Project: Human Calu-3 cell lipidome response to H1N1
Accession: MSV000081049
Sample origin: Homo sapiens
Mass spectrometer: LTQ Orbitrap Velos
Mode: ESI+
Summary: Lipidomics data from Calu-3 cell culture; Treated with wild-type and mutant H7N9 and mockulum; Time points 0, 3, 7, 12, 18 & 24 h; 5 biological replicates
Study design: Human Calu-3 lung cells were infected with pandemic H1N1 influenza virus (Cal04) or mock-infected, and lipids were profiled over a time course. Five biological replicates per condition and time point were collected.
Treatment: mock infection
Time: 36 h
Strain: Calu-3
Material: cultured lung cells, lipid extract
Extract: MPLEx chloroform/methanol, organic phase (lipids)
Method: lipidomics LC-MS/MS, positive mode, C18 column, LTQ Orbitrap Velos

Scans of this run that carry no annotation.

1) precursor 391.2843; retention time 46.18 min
167.051:41 175.167:49 279.225:64 285.350:39 331.328:79 373.311:100 374.328:49

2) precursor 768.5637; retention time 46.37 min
184.067:77 585.250:3 626.724:8 627.336:2 632.612:5 643.812:11 670.774:3 700.375:12 709.422:100 712.629:8 725.419:5 750.806:22

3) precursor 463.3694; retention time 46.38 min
86.108:7 112.923:8 143.189:14 149.037:14 155.145:39 156.204:28 165.112:5 211.239:6 213.218:5 268.331:6 277.344:5 289.344:48 290.232:73 291.284:92 303.191:18 304.220:52 305.215:85 307.235:14 308.264:10 309.304:18 309.939:6 313.117:7 322.337:9 323.237:17 351.209:34 403.481:11 404.375:14 407.295:100 408.103:16 408.999:6 416.509:7 417.322:8 422.338:4 445.439:61 446.410:24 457.136:8

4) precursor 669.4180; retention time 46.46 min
301.139:8 313.140:4 347.240:12 411.284:6 433.262:8 501.302:27 507.105:15 525.382:9 557.287:9 571.554:10 612.482:20 613.314:100 614.446:5 624.479:13 632.702:7 637.967:11 642.254:8 651.768:30

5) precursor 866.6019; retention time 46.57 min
257.097:31 328.265:34 534.463:39 585.613:76 595.134:43 609.526:39 633.318:59 649.570:58 665.280:42 667.538:42 776.703:100 793.713:76 805.540:18 807.252:14 809.717:32 831.712:22 849.407:69

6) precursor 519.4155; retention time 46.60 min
235.101:42 265.251:26 266.242:9 273.067:10 284.282:39 432.219:17 443.390:19 457.243:6 469.565:21 474.318:9 485.583:24 489.549:16 501.544:100 502.543:42 504.291:25

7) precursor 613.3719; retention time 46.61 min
443.177:3 444.180:13 445.183:17 499.239:5 500.242:48 501.245:100 556.305:3 557.308:14

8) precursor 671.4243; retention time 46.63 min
183.200:2 257.308:3 289.105:3 352.118:2 375.228:5 379.297:7 383.284:4 405.373:2 432.512:4 438.942:8 526.874:5 528.554:3 543.526:2 552.117:4 552.956:2 554.037:43 573.628:6 577.537:4 585.725:2 587.483:3 597.630:3 599.375:7 609.822:3 610.510:4 611.347:8 611.982:62 612.961:100 613.622:2 614.462:4 628.276:3 653.593:30 654.361:8

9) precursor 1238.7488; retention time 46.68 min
651.395:21 682.305:10 690.695:47 879.670:10 1151.726:19 1179.427:35 1189.052:13 1220.812:100

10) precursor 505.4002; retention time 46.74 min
155.108:14 189.048:8 241.133:24 243.201:44 263.116:41 281.096:35 283.170:22 343.234:21 345.250:28 376.232:28 378.968:47 399.295:62 412.449:16 417.035:29 429.910:40 444.971:20 446.197:23 447.146:59 459.511:22 463.364:63 469.490:100 470.332:49 487.699:63 488.570:62

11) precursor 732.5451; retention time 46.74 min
183.996:100 185.128:21 186.152:3 482.065:3 656.386:2 674.689:2

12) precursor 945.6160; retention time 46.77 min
319.208:9 320.009:7 335.036:8 362.134:7 363.092:14 369.257:7 484.327:17 487.426:8 549.666:8 551.253:15 601.578:6 603.515:13 619.438:6 627.605:58 628.697:7 640.247:17 641.431:18 661.478:6 685.654:19 695.515:8 703.566:13 732.574:11 786.005:14 827.801:10 851.723:13 852.861:6 869.776:8 871.937:11 885.661:17 886.660:13 887.554:7 901.660:6 910.005:18 926.960:18 927.774:100 929.061:7

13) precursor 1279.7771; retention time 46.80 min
398.180:7 551.561:11 712.774:10 743.367:15 1082.458:6 1090.386:8 1121.911:6 1147.055:6 1204.228:13 1235.672:26 1247.487:15 1262.162:100 1263.017:20 1264.302:41 1279.761:23

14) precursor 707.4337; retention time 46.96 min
97.076:7 125.000:3 184.073:100 185.077:27 186.077:12 187.082:2

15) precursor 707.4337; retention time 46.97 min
184.055:100 185.049:11 186.029:17 225.169:7 236.179:7 312.349:12 313.351:8 337.168:6 348.127:4 357.225:7 387.426:9 422.182:10 448.188:7 451.400:15 452.300:9 477.384:7 482.430:8 483.277:5 492.501:4 519.389:12 575.384:5 578.510:4 593.778:5 608.232:10 609.446:11 622.574:5 624.700:6 627.619:6 631.776:5 638.534:11 648.474:11 650.019:11 662.418:6 675.376:5 688.545:4 689.653:19

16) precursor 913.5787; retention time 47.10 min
123.117:4 135.117:4 145.102:4 157.100:3 174.019:3 183.924:3 184.073:35 185.132:4 187.144:3 191.872:3 199.149:4 203.217:3 265.010:4 283.018:100 284.022:32 285.023:19 295.242:7 313.252:25 328.161:3 329.250:6 333.141:4 341.304:22 369.278:52 387.290:5 407.980:3 451.360:3 492.457:3 493.775:3 520.887:4 526.776:3 627.241:3 631.557:16 653.548:27 671.559:4 675.437:3 801.693:4

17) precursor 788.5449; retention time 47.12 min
184.062:100 186.007:6 219.112:4 444.454:5 505.472:9 512.157:6 522.296:5 603.676:24 625.577:6 634.725:2 657.324:2 659.660:3 668.584:5 679.177:3 684.967:2 690.478:4 691.543:3 726.657:4 728.424:8 729.473:14 745.578:6 746.556:10 770.688:37

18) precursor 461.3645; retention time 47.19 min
99.104:17 113.153:7 141.080:44 149.010:12 155.099:45 166.992:2 288.010:4 289.142:100 303.232:69 307.200:17 321.330:11 376.343:2 419.181:5 429.356:2 443.448:4 444.298:3

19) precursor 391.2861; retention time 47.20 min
110.078:9 123.047:6 132.954:30 149.004:24 161.114:12 177.035:17 191.141:8 195.096:35 245.224:10 252.278:4 265.134:7 279.220:40 285.214:14 303.284:4 313.063:15 335.389:33 349.290:23 362.212:8 373.358:100

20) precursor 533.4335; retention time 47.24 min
91.054:5 99.036:4 105.000:6 106.996:4 193.970:5 223.767:4 251.862:4 322.032:4 378.407:11 379.412:100 515.535:5 526.945:4

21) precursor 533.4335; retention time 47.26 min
219.144:4 247.175:2 277.257:2 305.133:3 324.295:3 337.327:1 341.337:3 353.115:1 373.242:3 375.152:1 378.256:2 399.330:2 415.278:1 449.068:2 450.962:10 451.726:7 458.300:2 460.678:2 473.673:12 474.561:1 489.320:12 491.198:2 497.439:5 498.431:5 501.346:2 505.415:1 510.369:1 511.542:4 513.445:2 515.516:26 516.357:15 524.745:16 533.440:100

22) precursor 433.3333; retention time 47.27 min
98.984:100 208.953:20 210.950:27 212.947:4 320.918:4 322.916:3

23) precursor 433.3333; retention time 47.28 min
141.179:3 209.032:9 210.979:13 289.177:4 307.368:5 309.368:2 318.960:18 320.144:4 321.034:100 322.010:10 322.899:69 323.963:6 344.940:3 415.378:5

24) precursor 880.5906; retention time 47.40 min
184.137:6 485.167:2 497.348:3 502.435:3 503.540:2 531.136:3 583.309:2 598.224:4 620.565:6 626.375:3 651.603:2 667.453:3 697.606:6 723.777:3 765.726:3 793.583:100 795.629:3 820.676:5 821.664:19 822.593:2 848.718:2 850.364:2 858.664:4 862.561:3

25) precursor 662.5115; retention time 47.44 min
184.131:100 185.133:10 265.175:6 323.126:14 343.170:6 407.285:9 435.036:7 494.296:8 517.582:8 521.740:6 550.140:30 566.548:4 600.344:9

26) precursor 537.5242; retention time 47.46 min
123.091:4 155.115:4 169.204:4 175.090:2 183.134:3 225.287:5 263.296:8 281.219:29 282.086:6 297.259:3 309.245:3 393.307:3 399.304:2 433.208:3 477.454:9 479.315:3 481.284:3 501.714:3 504.169:39 505.563:4 510.470:2 519.496:31 520.182:100

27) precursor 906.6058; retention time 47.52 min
277.848:4 286.897:100 321.917:4 343.193:11 391.150:4 429.142:7 537.108:4 541.037:4 597.951:3 604.007:10 621.378:4 625.825:8 628.510:6 646.611:7 650.329:5 665.562:5 668.516:6 713.806:7 714.464:4 744.756:15 745.952:7 776.685:5 808.821:4 816.162:7 817.782:3 819.516:18 820.354:6 822.107:17 846.425:4 847.891:38 848.833:14 853.798:6 861.318:3 862.715:6 888.763:28 889.744:22

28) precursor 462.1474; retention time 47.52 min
93.933:4 149.045:36 150.044:9 204.081:5 271.152:5 271.172:5 304.103:7 334.078:5 341.016:29 342.018:56 359.029:31 360.029:100 430.088:24 441.205:6

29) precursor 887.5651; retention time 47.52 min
95.086:15 98.979:4 184.073:50 210.751:5 260.324:6 275.252:4 283.019:100 284.022:27 285.023:11 285.839:5 336.857:5 341.308:6 382.773:5 582.993:5 598.093:5 605.541:6 652.136:5 723.570:7 724.558:12 725.558:30

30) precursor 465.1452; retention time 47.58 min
97.865:7 149.045:13 151.041:12 156.975:5 274.253:6 286.195:6 310.962:6 321.347:7 341.007:12 342.016:17 343.012:26 344.014:41 359.024:8 360.029:25 361.026:45 362.027:100 362.227:6 432.086:38 444.338:5

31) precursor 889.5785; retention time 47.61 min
282.933:14 285.015:9 285.994:6 294.079:5 298.937:13 336.255:5 391.247:5 562.672:6 565.634:8 583.037:10 604.791:5 607.386:9 627.695:11 628.655:29 629.678:100 647.634:21 657.482:8 665.553:7 704.705:26 727.692:8 778.622:11 790.314:6 791.782:9 802.452:22 804.794:9 805.729:7 813.618:6 830.674:14 845.316:6 853.673:7 857.521:10 863.692:8 870.948:13 871.794:25 872.509:11 880.225:6

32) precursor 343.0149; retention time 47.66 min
187.152:5 215.208:2 240.277:5 243.128:4 252.289:3 267.303:3 271.337:4 325.151:9 326.157:5 327.084:100 328.062:11

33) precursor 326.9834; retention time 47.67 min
98.984:1 310.962:1 311.961:1 326.984:100

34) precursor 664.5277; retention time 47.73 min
184.001:91 290.125:4 299.353:5 327.159:46 345.236:100 355.423:8 385.119:4 401.305:8 409.443:12 426.785:5 427.420:13 428.299:7 469.821:5 505.390:9 533.432:5 536.760:8 540.773:6 541.679:5 551.011:6 558.413:5 565.701:29 567.570:10 603.500:3 605.691:5 607.493:7 608.589:50 613.476:12 618.550:5 621.626:54 623.216:10 634.665:7 635.552:8 646.558:5 647.532:7 648.191:11 649.414:7

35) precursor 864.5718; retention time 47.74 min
520.554:4 521.616:8 522.588:15 539.703:2 540.603:2 582.366:2 604.570:2 679.510:8 681.503:2 779.598:14 805.651:2 832.700:3 846.685:100 847.725:5

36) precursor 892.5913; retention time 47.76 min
286.999:100 315.149:19 385.196:25 389.277:21 518.142:27 525.043:19 591.597:20 592.664:33 603.559:26 615.565:27 628.598:19 632.683:89 679.666:46 704.688:28 707.670:72 709.696:51 718.434:28 738.314:34 741.642:27 747.561:60 762.581:21 773.812:19 805.697:25 806.583:23 810.517:43 832.675:98 833.710:63 834.796:27 847.717:20 856.609:78 860.519:34 866.508:39 872.460:29 874.205:63 874.929:84 875.795:55

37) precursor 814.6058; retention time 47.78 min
184.031:35 210.943:2 238.019:11 283.264:4 393.329:7 457.399:2 496.473:3 505.147:3 532.440:8 550.733:13 576.242:5 590.503:7 596.494:8 605.668:3 627.614:2 629.636:10 642.632:5 662.783:6 675.812:2 713.569:10 716.569:33 726.730:5 729.749:3 740.392:3 754.365:7 755.566:7 772.861:5 778.931:4 779.558:3 782.673:11 795.559:6 796.666:19 797.837:7 799.194:6 814.602:100

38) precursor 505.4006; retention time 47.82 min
151.137:4 227.217:9 239.115:8 283.047:2 285.345:5 311.346:11 312.194:13 343.194:18 347.147:3 349.262:3 377.245:3 387.255:5 391.266:4 431.280:9 441.532:10 445.456:12 446.289:17 457.704:5 462.036:5 464.463:4 478.288:3 487.378:100 488.553:64 496.950:15

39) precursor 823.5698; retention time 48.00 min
103.901:6 144.109:7 149.972:7 181.940:6 184.073:100 185.078:15 194.018:7 246.253:6 303.683:6 315.262:7 459.248:12 499.496:6 533.255:7 570.846:7 591.506:8 607.198:7 609.608:8 612.373:6 708.098:7 742.182:7

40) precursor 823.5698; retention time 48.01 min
423.171:14 441.322:32 459.248:32 482.398:26 485.299:41 567.032:5 571.916:5 597.510:15 624.905:13 638.637:48 650.466:42 651.618:14 679.635:25 708.978:16 725.864:7 726.647:17 764.723:19 765.506:15 766.394:9 805.745:100
